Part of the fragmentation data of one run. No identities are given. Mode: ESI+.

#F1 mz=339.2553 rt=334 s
mz;Height
337.236;64
337.105;999
275.204;45
215.184;45

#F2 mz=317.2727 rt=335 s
mz;Height
299.254;108
297.296;217
274.235;82
267.286;79
264.243;82
263.236;126
253.248;103
245.226;120
156.142;76
150.064;261
149.060;999
109.099;111
106.039;129
105.034;243

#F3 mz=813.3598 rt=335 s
mz;Height
813.353;999
811.331;75
809.384;93
763.810;102
573.266;88
423.228;72
314.301;75
251.181;142
209.136;98
198.144;70
195.112;91
169.105;68
145.099;95
117.068;88

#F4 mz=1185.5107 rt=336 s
mz;Height
1181.530;349
1125.463;349
1067.449;421
1065.448;493
1006.442;481
1005.423;457
947.417;361
946.406;445
885.390;999
765.340;361
504.283;638
503.279;625
279.180;349
156.090;349

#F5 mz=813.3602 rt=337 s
mz;Height
813.353;999
811.430;70
811.338;75
573.260;83
513.238;75
454.241;102
432.236;116
311.197;73
251.176;159
169.100;67
143.069;67
131.091;135
117.068;118
91.054;65

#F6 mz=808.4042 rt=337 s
mz;Height
808.402;526
733.336;337
732.342;778
731.345;999
671.327;431
492.261;410
491.263;421
412.721;284
371.220;421
251.182;610
245.148;305
209.131;558
181.098;379
117.067;337

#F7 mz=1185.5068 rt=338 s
mz;Height
1185.493;999
1125.463;141
1068.467;108
1065.452;435
1006.432;182
1005.427;139
945.409;141
886.380;103
885.383;122
825.362;129
563.304;93
383.239;131
193.099;110
131.084;100

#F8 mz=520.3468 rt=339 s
mz;Height
520.340;999
502.331;49
498.493;46
408.663;26
369.127;33
266.033;23
221.114;27
185.071;31
184.074;186
164.080;36
163.075;156
124.999;125
117.091;48
104.106;104

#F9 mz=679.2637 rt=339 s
mz;Height
461.272;87
443.235;95
439.180;87
416.761;91
382.259;84
366.136;361
365.137;999
338.108;200
337.102;558
312.068;84
306.190;95
275.125;84
259.212;91
156.991;98

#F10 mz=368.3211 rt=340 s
mz;Height
368.317;999
366.138;215
325.728;23
308.265;22
307.261;124
296.886;23
265.106;21
255.150;21
222.884;21
181.123;22
147.954;22
133.104;21
106.085;55
88.078;24

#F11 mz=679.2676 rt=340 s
mz;Height
525.286;53
501.737;65
473.293;55
366.184;53
366.138;245
365.135;999
361.847;55
352.122;60
351.121;346
337.106;526
305.258;65
296.105;72
163.077;69
117.092;53

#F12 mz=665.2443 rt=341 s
mz;Height
663.342;182
627.337;87
489.780;102
395.811;98
353.121;129
353.074;87
352.124;469
351.119;999
338.106;314
337.106;397
239.102;95
179.031;91
121.110;91
102.068;91

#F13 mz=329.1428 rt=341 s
mz;Height
311.193;66
295.220;134
285.275;75
284.913;75
277.213;81
265.220;69
253.014;72
248.850;66
164.079;153
163.110;66
163.076;175
149.060;999
119.048;231
105.035;109

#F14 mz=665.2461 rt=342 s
mz;Height
663.315;61
645.571;54
352.124;347
351.119;999
351.059;61
338.116;98
337.105;819
328.169;54
239.173;54
229.046;61
203.142;54
193.038;59
183.047;59
167.103;57

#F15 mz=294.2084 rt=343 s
mz;Height
285.161;714
279.232;971
277.211;999
224.138;742
219.171;742
212.862;742
177.161;657
165.056;714
164.121;685
151.105;685
150.095;800
138.100;742
137.092;657
112.036;657

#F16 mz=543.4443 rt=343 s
mz;Height
508.005;44
274.230;41
273.226;200
272.222;999

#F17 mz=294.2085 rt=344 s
mz;Height
294.204;999
275.179;89
247.200;116
247.172;76
237.232;89
235.183;76
215.145;89
195.143;76
181.124;76
161.131;76
151.108;83
149.059;76
123.083;79
112.036;146

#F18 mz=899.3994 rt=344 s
mz;Height
899.386;999
599.279;100
539.259;95
479.245;83
431.246;110
419.208;78
277.195;78
221.135;100
209.132;88
205.101;98
195.111;73
145.101;103
133.102;115
131.083;88

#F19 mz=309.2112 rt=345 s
mz;Height
298.127;57
291.191;128
254.874;62
251.209;68
237.218;55
223.136;73
194.128;176
193.121;999
133.099;55
131.088;94
123.044;59
105.069;57
103.058;57
91.055;59

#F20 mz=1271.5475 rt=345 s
mz;Height
1267.588;349
1211.503;757
1152.485;873
1151.495;999
1092.462;514
1091.464;737
1032.445;475
1031.441;485
971.414;378
469.279;349
399.356;349
261.160;340
209.134;398
169.097;388

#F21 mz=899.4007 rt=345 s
mz;Height
899.388;999
746.718;113
719.312;142
660.303;113
659.311;134
599.279;130
539.258;163
443.202;134
419.212;121
337.254;180
193.094;167
169.097;188
147.115;117
119.084;234

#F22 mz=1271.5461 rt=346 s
mz;Height
1271.529;999
1212.516;219
1211.500;372
1151.484;210
1092.467;175
1091.463;329
1031.444;215
972.446;228
971.429;202
913.412;149
911.404;202
709.359;149
529.291;202
409.256;149

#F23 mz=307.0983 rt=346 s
mz;Height
307.094;224
305.178;102
292.199;84
291.196;999
273.181;99
263.200;215
245.187;107
179.104;116
165.092;186
163.075;259
155.101;78
135.079;136
110.035;73
105.035;195

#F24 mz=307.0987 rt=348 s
mz;Height
292.199;136
291.195;926
289.194;75
263.200;145
245.231;75
245.188;324
179.108;177
165.089;90
164.081;237
163.076;999
153.090;127
135.082;87
108.024;75
105.035;301

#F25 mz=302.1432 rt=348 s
mz;Height
269.145;43
243.156;51
165.084;59
164.078;128
163.075;999
106.036;43
105.034;424

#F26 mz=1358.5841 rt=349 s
mz;Height
1358.574;999
1298.560;285
1297.539;329
1238.540;320
1237.502;342
1179.545;136
1177.501;171
1117.483;131
1058.461;136
1057.453;175
675.365;145
581.319;123
337.097;153
241.108;127

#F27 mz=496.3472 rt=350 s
mz;Height
496.340;999
493.318;23
479.335;17
478.331;46
456.077;18
375.733;16
300.094;17
261.110;18
192.147;16
185.078;25
184.073;275
124.999;81
105.110;15
104.107;83

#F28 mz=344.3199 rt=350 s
mz;Height
342.215;144
307.287;144
306.194;156
284.264;393
283.264;658
210.147;139
194.103;185
177.089;121
164.080;283
163.076;999
151.147;133
106.085;243
106.049;248
105.033;797

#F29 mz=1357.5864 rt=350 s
mz;Height
1354.652;411
1354.591;271
1299.525;317
1297.523;616
1238.513;467
1237.528;999
1178.499;280
1177.526;532
1119.505;271
1117.477;551
1059.459;327
1057.472;448
937.411;280
676.356;355

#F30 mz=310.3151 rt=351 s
mz;Height
310.311;999
306.075;86
293.310;120
293.248;74
292.289;101
291.185;74
280.300;140
275.193;62
247.200;82
224.123;82
220.079;74
187.077;82
163.075;105
161.136;74

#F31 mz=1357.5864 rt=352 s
mz;Height
1355.582;344
1354.625;398
1353.631;387
1299.537;537
1298.546;838
1297.537;709
1237.521;601
1179.510;333
1178.491;999
1177.509;483
1118.494;344
1117.471;730
555.307;440
323.171;322

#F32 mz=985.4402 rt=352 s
mz;Height
985.425;999
905.440;98
805.363;104
484.280;101
324.258;91
318.229;104
303.209;113
223.112;98
219.115;113
210.133;170
145.101;139
121.106;88
117.067;142
105.070;113

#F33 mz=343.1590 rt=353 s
mz;Height
341.353;42
164.079;163
163.075;999
106.036;51
105.034;464

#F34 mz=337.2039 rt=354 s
mz;Height
335.183;832
326.209;732
324.190;732
303.133;799
281.236;766
264.120;899
262.993;799
234.135;700
227.238;799
209.062;999
207.152;832
189.111;799
133.081;732
105.038;700

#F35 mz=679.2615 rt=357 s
mz;Height
366.139;181
365.136;571
338.107;189
337.105;999

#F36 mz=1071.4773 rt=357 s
mz;Height
1067.509;462
1012.441;567
991.484;477
951.415;910
771.348;537
711.334;820
699.440;477
651.320;731
592.303;686
449.260;716
273.156;462
209.134;567
195.121;999
147.119;522

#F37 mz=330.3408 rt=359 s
mz;Height
313.329;58
312.324;440
294.313;44
277.214;40
268.267;51
253.211;89
150.064;109
149.061;999
105.032;181

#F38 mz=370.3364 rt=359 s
mz;Height
370.331;999
368.298;52
367.285;47
310.285;70
309.278;291
299.144;50
267.267;45
261.225;52
257.145;63
251.243;84
245.066;47
223.169;52
161.128;45
106.087;45

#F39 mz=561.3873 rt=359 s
mz;Height
553.365;550
552.867;550
479.224;449
474.797;405
396.314;391
337.100;463
302.216;449
287.163;391
278.219;506
251.132;391
233.190;999
193.113;391
165.093;492
133.088;651

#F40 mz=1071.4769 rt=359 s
mz;Height
1067.498;999
991.448;550
771.350;507
750.379;507
711.322;565
390.251;477
389.253;477
357.101;449
329.227;738
247.150;637
221.134;477
143.082;477
119.084;521
117.070;434

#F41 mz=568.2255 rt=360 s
mz;Height
342.105;147
341.102;601
194.091;113
193.086;427
150.063;155
149.060;999
105.033;332

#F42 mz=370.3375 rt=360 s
mz;Height
368.432;311
368.146;278
352.278;229
338.057;188
335.259;188
319.131;213
309.278;999
231.130;188
175.016;254
163.075;197
106.085;352
106.051;188
105.071;205
105.032;238

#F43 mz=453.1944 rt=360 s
mz;Height
451.303;599
445.294;639
405.172;799
348.159;679
277.218;739
248.129;539
222.970;559
221.135;799
203.122;559
177.112;539
165.087;999
155.100;539
147.042;539
121.066;699

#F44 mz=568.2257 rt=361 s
mz;Height
566.423;77
565.310;105
465.334;58
454.355;63
385.123;58
353.260;63
343.105;81
342.105;128
341.101;619
194.090;98
193.086;261
150.062;213
149.060;999
105.034;282

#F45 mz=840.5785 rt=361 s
mz;Height
840.568;999
824.554;101
801.300;67
611.342;101
541.388;80
520.308;67
277.140;65
229.104;65
209.148;59
178.133;59
123.079;65
121.065;62
117.079;59
109.968;59

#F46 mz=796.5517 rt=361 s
mz;Height
796.543;999
780.528;49
779.519;131
544.363;49
455.275;54
400.206;54
386.215;49
267.088;47
233.189;127
211.169;47
179.111;84
148.083;54
147.080;116
107.046;50

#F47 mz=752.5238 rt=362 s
mz;Height
752.516;999
736.483;89
735.479;165
674.357;72
454.737;65
365.138;92
353.213;78
277.214;67
233.190;143
230.116;60
184.105;63
149.096;60
147.079;89
125.094;67

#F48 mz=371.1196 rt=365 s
mz;Height
369.116;81
341.029;44
311.058;53
309.094;76
295.047;49
262.992;47
261.023;52
253.013;45
196.973;46
164.078;103
163.075;999
150.986;63
106.036;81
105.033;947

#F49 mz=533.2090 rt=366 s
mz;Height
503.138;111
399.112;76
381.102;43
363.132;118
362.128;999
163.076;81
105.034;87

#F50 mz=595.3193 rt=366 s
mz;Height
577.301;130
473.275;200
402.219;188
401.217;309
378.201;193
377.196;504
274.171;112
273.170;476
201.114;107
178.094;114
177.091;999
129.056;169
105.033;247
101.059;109

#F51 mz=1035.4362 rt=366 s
mz;Height
711.293;114
695.280;185
694.280;271
693.277;999
571.241;140
406.160;71
405.163;223
387.149;240
369.140;117
351.131;140
215.014;65
178.999;91
163.073;122
105.035;71

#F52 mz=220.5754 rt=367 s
mz;Height
219.071;144
218.071;454
215.022;104
210.064;164
209.063;999
200.058;227
197.015;224
191.050;144
179.003;180
164.077;127
163.075;638
160.990;167
150.981;214
105.034;805

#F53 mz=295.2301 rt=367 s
mz;Height
293.029;116
278.218;157
277.216;999
249.221;187
241.195;129
231.212;195
163.142;113
161.132;157
153.088;143
152.114;110
151.112;707
133.099;160
123.117;149
105.069;116

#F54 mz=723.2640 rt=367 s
mz;Height
383.112;202
382.112;375
381.110;999
105.035;42

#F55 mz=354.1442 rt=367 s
mz;Height
303.067;260
294.124;179
293.119;439
271.103;219
244.081;187
235.132;195
203.046;203
193.160;195
175.076;195
164.076;301
163.076;422
135.079;187
106.037;284
105.033;999

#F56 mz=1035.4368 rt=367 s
mz;Height
1035.422;258
712.290;261
695.270;254
694.281;601
693.276;999
589.254;179
571.242;372
491.169;229
406.168;190
405.163;344
387.152;315
369.137;458
351.126;290
105.034;308

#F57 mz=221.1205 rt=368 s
mz;Height
216.021;75
215.022;262
209.063;144
206.186;57
197.012;230
179.001;208
172.111;59
164.077;87
163.076;477
160.990;228
153.089;59
115.057;71
106.038;96
105.034;999

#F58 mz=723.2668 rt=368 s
mz;Height
383.108;122
382.113;183
381.110;999

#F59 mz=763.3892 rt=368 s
mz;Height
761.217;101
760.228;99
438.085;104
437.085;218
436.087;208
435.091;136
422.234;357
421.233;999
366.136;130
365.138;304
321.145;197
197.011;88
146.984;123
105.035;125

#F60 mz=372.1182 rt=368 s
mz;Height
372.114;184
370.112;873
369.668;93
354.343;177
313.056;119
309.094;164
294.029;84
236.900;84
191.008;113
164.999;122
164.076;354
163.075;644
106.035;203
105.033;999

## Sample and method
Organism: Homo sapiens
Acquired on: maXis
Material: skin swab
Project: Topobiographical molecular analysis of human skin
